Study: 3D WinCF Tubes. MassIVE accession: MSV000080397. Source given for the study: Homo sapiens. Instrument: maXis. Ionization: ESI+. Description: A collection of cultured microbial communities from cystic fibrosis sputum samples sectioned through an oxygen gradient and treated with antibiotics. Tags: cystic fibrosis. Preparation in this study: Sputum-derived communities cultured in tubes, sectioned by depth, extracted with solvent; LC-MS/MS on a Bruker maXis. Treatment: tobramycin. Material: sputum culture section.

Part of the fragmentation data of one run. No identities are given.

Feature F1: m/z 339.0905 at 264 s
Intense [above 40% of base peak]	225.042,207.032,189.022
Moderate [10-40%]	190.028,177.022,166.016,159.008,147.982,147.011
Faint [below 10%]	270.077,235.175,226.049,215.103,199.028,197.074,189.056,184.002,151.926,116.074,98.092,93.004,87.955

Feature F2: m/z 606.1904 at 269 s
Intense [above 40% of base peak]	417.113,264.054,246.043,228.034
Moderate [10-40%]	418.114,247.048
Faint [below 10%]	450.126,419.111,416.104,398.074,349.096,336.976,287.066,266.058,265.057,246.079,234.055,229.076,223.074,212.064,130.048,86.093

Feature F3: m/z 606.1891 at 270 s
Intense [above 40% of base peak]	417.112,246.043,228.031
Moderate [10-40%]	498.140,420.093,418.114,375.071,328.113,291.105,265.058,264.050,247.039,237.274,234.051,231.132,200.975,187.110,176.061,90.859
Faint [below 10%]	357.120,228.064,187.137

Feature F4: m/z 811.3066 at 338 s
Intense [above 40% of base peak]	425.135
Moderate [10-40%]	427.136,426.140
Faint [below 10%]	687.297,684.881,646.819,565.130,557.998,523.213,501.855,426.194,425.242,411.926,410.159,409.156,303.962,282.323,241.058,209.049,184.073,159.002,151.982

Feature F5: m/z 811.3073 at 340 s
Intense [above 40% of base peak]	426.140,425.137
Moderate [10-40%]	570.996,427.137,325.991,325.184,209.110,157.195
Faint [below 10%]	750.977,613.852,546.306,543.958,490.698,428.140,393.075,370.289,338.056,271.133,223.038,184.068,176.065,134.022

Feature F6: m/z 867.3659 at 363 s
Intense [above 40% of base peak]	453.168
Moderate [10-40%]	854.504,813.041,757.538,716.644,698.071,644.325,625.100,618.102,596.955,586.987,538.009,524.156,523.610,456.164,455.170,454.169,437.184,383.172,304.934,281.266,134.999

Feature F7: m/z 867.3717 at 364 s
Intense [above 40% of base peak]	453.167
Moderate [10-40%]	455.168,454.172
Faint [below 10%]	849.826,774.266,722.166,681.172,678.907,646.789,596.857,594.499,594.082,550.916,457.162,438.198,437.193,376.998,306.063,233.018,207.996,187.964,147.048

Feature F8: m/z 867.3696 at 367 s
Intense [above 40% of base peak]	453.167
Moderate [10-40%]	455.168,454.169
Faint [below 10%]	456.173,437.202

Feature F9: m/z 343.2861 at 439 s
Intense [above 40% of base peak]	264.268
Moderate [10-40%]	341.321,326.341,324.321,283.125,270.090,261.058,252.276,248.240,240.232,221.816,221.165,203.083,184.003,163.104,157.118,131.079,124.999,111.083,96.084,93.074,88.074

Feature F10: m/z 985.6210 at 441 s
Intense [above 40% of base peak]	504.307
Moderate [10-40%]	505.310,482.324,461.262
Faint [below 10%]	842.984,738.531,646.243,586.278,546.363,528.277,526.291,506.315,504.455,504.384,483.322,443.259,364.282,337.282,325.052,220.032,217.140,184.075

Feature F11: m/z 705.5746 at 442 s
Intense [above 40% of base peak]	364.282,184.072
Moderate [10-40%]	365.284
Faint [below 10%]	366.284,185.076

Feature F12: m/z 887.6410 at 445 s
Intense [above 40% of base peak]	547.355,546.350,283.016
Moderate [10-40%]	883.521,778.559,721.781,694.324,691.635,626.518,548.360,524.072,517.205,487.276,486.525,425.881,365.032,359.116,288.039,184.071,107.102,104.103,94.076
